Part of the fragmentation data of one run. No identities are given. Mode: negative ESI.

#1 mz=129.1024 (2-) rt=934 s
(133.6159, 57),
(129.1025, 999),
(121.0850, 34),
(112.0758, 250),
(107.8880, 41),
(100.0756, 51),
(96.2301, 38),
(85.0760, 50),
(84.8556, 37),
(83.9900, 36),
(83.0602, 167),
(80.7256, 36),
(77.8222, 38),
(77.8064, 40),
(77.4745, 47),
(68.5974, 34),
(64.4184, 37),
(58.0288, 654),
(54.1293, 34)

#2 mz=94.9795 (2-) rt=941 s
(94.9797, 397),
(76.9690, 999)

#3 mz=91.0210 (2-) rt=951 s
(93.0004, 702),
(91.0211, 176),
(75.9613, 47),
(74.9897, 999),
(59.9662, 112)

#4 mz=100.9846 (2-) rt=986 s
(107.8791, 60),
(107.6133, 34),
(97.2269, 38),
(96.2247, 36),
(84.5146, 41),
(84.4944, 37),
(84.4549, 32),
(80.8293, 34),
(80.7450, 48),
(77.9451, 48),
(77.3451, 41),
(77.3341, 49),
(77.3100, 48),
(77.2748, 34),
(74.0566, 41),
(74.0192, 34),
(70.6977, 46),
(60.9920, 513),
(59.9669, 34),
(58.9357, 34),
(56.9947, 999)

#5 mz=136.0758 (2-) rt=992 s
(136.0760, 999),
(133.4918, 19),
(131.8882, 13),
(125.4733, 14),
(121.7952, 17),
(108.0202, 65),
(107.8895, 14),
(106.0415, 312),
(90.9992, 14),
(86.3705, 20),
(80.5843, 14),
(73.8253, 20),
(71.5796, 13),
(70.7804, 21),
(64.4211, 13),
(64.4172, 14),
(53.9193, 14),
(52.7941, 11)

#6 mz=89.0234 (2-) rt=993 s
(89.0234, 999),
(87.0076, 14),
(84.2973, 10),
(80.5369, 8),
(77.9469, 10),
(77.1252, 11),
(77.0801, 9),
(73.8998, 8),
(73.8859, 8),
(73.8780, 15),
(73.7935, 7),
(71.0126, 30),
(70.8388, 8),
(70.8349, 11),
(70.8311, 10),
(70.7566, 10),
(70.7016, 9),
(65.2958, 7),
(63.0203, 6),
(62.6646, 7),
(62.3974, 7),
(61.2035, 6),
(59.0128, 7),
(58.9398, 9),
(50.2961, 8)

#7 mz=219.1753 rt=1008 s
(219.1755, 999),
(184.0205, 7),
(162.0612, 7),
(107.8816, 9),
(77.9458, 8),
(74.0706, 8),
(71.0496, 7),
(58.9388, 7)

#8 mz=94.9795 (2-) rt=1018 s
(94.9797, 397),
(76.9690, 999)

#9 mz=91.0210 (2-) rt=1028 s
(93.0004, 632),
(91.0211, 156),
(75.9613, 50),
(74.9898, 999),
(59.9662, 113)

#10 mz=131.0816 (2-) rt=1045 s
(134.4613, 15),
(133.6083, 25),
(131.0817, 999),
(119.3098, 12),
(107.8760, 16),
(84.5048, 15),
(77.4224, 14),
(77.3923, 15),
(77.2004, 17),
(71.0719, 20),
(54.1247, 18),
(50.4952, 12)

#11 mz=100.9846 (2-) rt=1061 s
(107.8764, 43),
(107.3602, 44),
(107.2613, 40),
(92.4836, 38),
(88.2352, 42),
(86.1906, 39),
(84.4299, 44),
(84.4009, 38),
(77.2426, 45),
(77.2173, 46),
(77.1054, 46),
(73.9902, 41),
(73.9114, 39),
(73.9066, 53),
(70.8652, 39),
(70.8609, 46),
(60.9921, 614),
(56.9947, 999),
(55.0965, 38),
(54.1263, 34)

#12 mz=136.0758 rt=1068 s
(136.0760, 999),
(108.0208, 66),
(107.8735, 12),
(106.0415, 311),
(93.1226, 10),
(77.9389, 12),
(74.0469, 12),
(58.9821, 10),
(58.9327, 11)

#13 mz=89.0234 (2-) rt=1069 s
(101.9485, 8),
(101.2891, 7),
(96.2190, 8),
(89.0234, 999),
(87.0076, 9),
(84.3980, 10),
(80.5551, 9),
(76.8673, 7),
(73.9879, 7),
(73.8524, 9),
(73.8314, 9),
(73.8272, 9),
(73.8225, 7),
(71.0123, 32),
(70.7850, 10),
(70.7429, 9),
(67.3034, 7),
(67.2192, 6),
(65.4392, 7),
(64.7850, 7),
(58.9343, 13),
(54.0512, 6)

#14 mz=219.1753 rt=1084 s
(219.1756, 999),
(184.0529, 6),
(77.9403, 7)

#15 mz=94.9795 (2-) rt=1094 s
(94.9797, 456),
(76.9690, 999)

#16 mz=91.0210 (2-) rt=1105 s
(93.0004, 669),
(91.0212, 185),
(75.9611, 48),
(74.9898, 999),
(59.9662, 115)

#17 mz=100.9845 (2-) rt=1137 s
(118.5837, 35),
(92.4636, 34),
(84.3999, 35),
(84.3358, 38),
(84.3053, 46),
(84.2299, 42),
(77.9431, 47),
(77.2156, 41),
(77.1640, 38),
(77.1594, 40),
(77.1185, 36),
(74.0737, 35),
(74.0687, 34),
(73.8852, 31),
(73.8280, 33),
(70.9708, 38),
(70.8465, 40),
(64.4164, 36),
(62.5924, 31),
(60.9920, 490),
(57.6957, 37),
(56.9947, 999),
(54.5570, 33),
(54.1273, 44)

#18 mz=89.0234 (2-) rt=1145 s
(107.8763, 10),
(101.3117, 7),
(96.9228, 7),
(96.2261, 8),
(89.0234, 999),
(87.0075, 13),
(86.3609, 11),
(86.1978, 7),
(77.1628, 8),
(76.9708, 6),
(74.0944, 8),
(73.9139, 8),
(71.0126, 16),
(70.9881, 9),
(70.8665, 9),
(67.3857, 6),
(65.2313, 6),
(58.9351, 8)

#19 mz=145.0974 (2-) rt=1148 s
(155.7097, 10),
(145.0975, 999),
(138.5472, 7),
(135.5805, 9),
(133.5077, 11),
(133.4968, 11),
(121.7717, 9),
(107.8676, 8),
(107.2951, 7),
(97.2681, 8),
(96.2160, 10),
(86.3545, 11),
(84.4845, 10),
(84.4393, 8),
(80.7574, 8),
(77.9350, 11),
(77.5180, 8),
(77.2041, 7),
(77.1302, 8),
(74.0835, 7),
(73.9741, 7),
(73.8474, 7),
(70.9850, 8),
(70.9582, 8),
(70.9542, 8),
(68.0702, 8),
(64.4098, 11),
(57.1098, 7)

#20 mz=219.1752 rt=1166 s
(219.1755, 999),
(215.0361, 5),
(183.9970, 6),
(133.0653, 8),
(112.9900, 5),
(77.9385, 8),
(74.0663, 6),
(71.0003, 5),
(70.8957, 6)

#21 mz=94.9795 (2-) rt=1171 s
(94.9796, 413),
(76.9690, 999)

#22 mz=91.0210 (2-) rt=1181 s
(93.0004, 666),
(91.0211, 177),
(75.9612, 46),
(74.9898, 999),
(59.9662, 120)

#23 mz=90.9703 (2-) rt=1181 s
(93.0004, 707),
(90.9704, 103),
(75.9612, 50),
(74.9897, 999),
(59.9662, 114)

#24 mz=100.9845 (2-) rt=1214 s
(119.4343, 31),
(107.8740, 44),
(85.5081, 32),
(77.0302, 47),
(76.8528, 36),
(73.8541, 41),
(73.8498, 39),
(73.8117, 33),
(73.8069, 46),
(70.7839, 38),
(70.7681, 36),
(70.7447, 49),
(65.0430, 38),
(60.9921, 553),
(56.9947, 999),
(54.1226, 44)

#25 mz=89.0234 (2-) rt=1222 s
(107.8746, 10),
(89.0234, 999),
(87.0077, 12),
(83.8952, 11),
(77.9407, 11),
(76.7615, 8),
(76.6905, 11),
(73.6584, 7),
(73.5311, 8),
(73.4651, 7),
(73.4599, 10),
(71.0125, 15),
(70.6936, 7),
(70.5992, 9),
(70.4383, 8),
(64.9206, 7),
(59.0129, 8),
(54.1256, 9),
(53.6913, 6)

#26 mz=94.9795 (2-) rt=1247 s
(94.9797, 402),
(76.9690, 999)

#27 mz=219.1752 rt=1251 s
(219.1755, 999),
(159.0712, 6),
(133.0653, 7),
(107.8797, 9),
(88.0360, 7),
(84.0854, 7),
(84.0802, 7),
(84.0750, 8),
(84.0477, 6),
(76.9326, 9),
(76.9232, 11),
(76.9113, 7),
(58.9380, 6)

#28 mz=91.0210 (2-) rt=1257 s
(93.0004, 726),
(91.0211, 155),
(75.9613, 53),
(74.9898, 999),
(59.9662, 115)

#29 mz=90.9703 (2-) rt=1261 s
(93.0004, 686),
(90.9703, 112),
(75.9612, 49),
(74.9897, 999),
(59.9662, 113)

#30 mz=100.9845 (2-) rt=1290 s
(96.8715, 31),
(96.2268, 36),
(86.3653, 34),
(85.2798, 30),
(80.6239, 30),
(80.5901, 34),
(77.9445, 47),
(77.1298, 36),
(73.9051, 44),
(70.7759, 33),
(70.6977, 36),
(70.6931, 37),
(70.6684, 43),
(67.9718, 39),
(60.9920, 507),
(58.9377, 37),
(56.9947, 999),
(54.1285, 30)

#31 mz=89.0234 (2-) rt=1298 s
(92.2997, 7),
(89.0234, 999),
(87.0070, 11),
(86.3581, 7),
(80.6093, 9),
(77.9363, 7),
(77.8167, 7),
(77.1263, 7),
(77.1139, 7),
(73.8637, 6),
(73.7404, 6),
(73.7025, 6),
(71.0125, 35),
(70.7697, 7),
(70.6995, 7),
(70.6926, 8),
(67.5415, 5),
(65.2977, 6),
(65.1138, 5),
(64.4110, 6),
(62.8129, 5),
(50.0572, 6)

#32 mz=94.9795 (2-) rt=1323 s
(94.9796, 390),
(76.9690, 999)

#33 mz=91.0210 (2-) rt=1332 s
(93.0004, 674),
(91.0212, 167),
(75.9611, 46),
(74.9897, 999),
(59.9662, 116)

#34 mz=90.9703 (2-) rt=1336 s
(93.0004, 677),
(90.9703, 102),
(75.9611, 58),
(74.9897, 999),
(59.9662, 116)

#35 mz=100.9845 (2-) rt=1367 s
(107.8766, 48),
(96.8467, 37),
(86.3591, 35),
(83.8489, 37),
(73.6648, 30),
(67.7269, 38),
(64.4124, 41),
(62.1439, 32),
(60.9920, 517),
(59.5598, 33),
(56.9947, 999)

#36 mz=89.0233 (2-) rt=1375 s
(107.8844, 7),
(101.3019, 9),
(96.2269, 7),
(89.0234, 999),
(87.0075, 15),
(84.0514, 6),
(83.9730, 6),
(77.9443, 7),
(76.7395, 7),
(71.0126, 12),
(70.8724, 8),
(70.4646, 6),
(70.4192, 8),
(66.8767, 5),
(64.4173, 8),
(55.6709, 5)

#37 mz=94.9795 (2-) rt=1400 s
(94.9797, 424),
(76.9690, 999)

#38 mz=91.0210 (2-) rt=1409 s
(93.0004, 664),
(91.0211, 174),
(75.9614, 35),
(74.9898, 999),
(59.9662, 109)

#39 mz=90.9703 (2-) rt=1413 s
(93.0004, 702),
(90.9703, 107),
(75.9612, 42),
(74.9897, 999),
(59.9662, 122)

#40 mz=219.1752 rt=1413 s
(219.1756, 999),
(183.9028, 7),
(107.8882, 7),
(92.0312, 6),
(77.9500, 9),
(73.9974, 5),
(73.8966, 6),
(73.8924, 7),
(70.9155, 6)

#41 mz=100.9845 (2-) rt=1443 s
(107.8792, 50),
(96.5586, 36),
(84.2082, 31),
(77.8020, 32),
(77.7701, 30),
(76.9056, 43),
(76.8921, 41),
(70.7489, 32),
(70.6980, 47),
(70.6389, 31),
(67.7146, 33),
(64.4156, 51),
(60.9920, 436),
(56.9947, 999)

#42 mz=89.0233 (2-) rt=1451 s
(92.2109, 8),
(92.2045, 10),
(89.0234, 999),
(87.0073, 13),
(86.3687, 6),
(84.0147, 7),
(80.2975, 7),
(77.9452, 7),
(76.8695, 10),
(76.8652, 7),
(76.8419, 7),
(73.7580, 6),
(73.6361, 8),
(73.6319, 7),
(73.6160, 8),
(73.6113, 7),
(73.5854, 7),
(71.0125, 37),
(70.7391, 5),
(70.6070, 5),
(70.6026, 8),
(70.5987, 7),
(70.5795, 9),
(67.7274, 5),
(65.0687, 5),
(64.9911, 6),
(59.0125, 8),
(58.9387, 5)

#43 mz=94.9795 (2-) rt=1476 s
(94.9796, 413),
(76.9690, 999)

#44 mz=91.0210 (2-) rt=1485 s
(93.0004, 686),
(91.0211, 160),
(75.9611, 52),
(74.9898, 999),
(59.9662, 110)

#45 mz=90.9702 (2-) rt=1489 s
(93.0003, 701),
(90.9704, 114),
(75.9612, 47),
(74.9897, 999),
(59.9662, 127)

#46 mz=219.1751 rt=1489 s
(219.1755, 999),
(155.7368, 11),
(107.8737, 7),
(77.0447, 8)

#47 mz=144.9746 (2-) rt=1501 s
(155.7820, 932),
(146.8990, 572),
(133.5596, 864),
(133.5489, 635),
(121.7901, 727),
(107.8866, 870),
(84.3803, 622),
(80.3663, 786),
(77.1591, 629),
(77.1062, 733),
(77.0243, 652),
(76.9652, 609),
(76.8753, 583),
(76.8698, 767),
(74.8647, 499),
(73.7824, 529),
(70.7010, 982),
(70.6955, 768),
(70.6144, 643),
(58.9396, 793),
(56.9945, 999)

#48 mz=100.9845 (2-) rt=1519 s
(60.9921, 551),
(56.9947, 999)

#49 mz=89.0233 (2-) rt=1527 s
(107.8776, 7),
(101.2418, 6),
(96.6172, 5),
(92.7985, 6),
(89.0234, 999),
(87.0073, 13),
(84.1197, 7),
(84.1137, 10),
(84.1074, 7),
(76.9549, 7),
(76.8405, 6),
(73.6564, 5),
(73.5939, 5),
(73.5798, 6),
(71.0125, 25),
(70.6766, 6),
(70.6719, 6),
(70.6656, 7),
(70.5470, 8),
(67.8198, 6),
(67.8151, 10)

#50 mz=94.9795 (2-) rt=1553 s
(94.9797, 390),
(76.9690, 999)

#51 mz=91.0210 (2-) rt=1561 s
(93.0004, 684),
(91.0212, 175),
(75.9613, 37),
(74.9897, 999),
(59.9662, 124)

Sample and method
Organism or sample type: Homo sapiens
Mass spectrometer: Thermo Q Exactive HF hybrid Orbitrap
Preparation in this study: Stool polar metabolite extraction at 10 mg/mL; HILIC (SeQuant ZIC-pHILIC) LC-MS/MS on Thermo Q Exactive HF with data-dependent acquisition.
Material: feces
Time: infancy
Clinical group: not peanut allergic (tolerant)
Run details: allergic infant: Tolerant infant; chromatography: HILIC; SeQuant ZIC-pHILIC (150 x 2.1 mm,5um)
Dataset: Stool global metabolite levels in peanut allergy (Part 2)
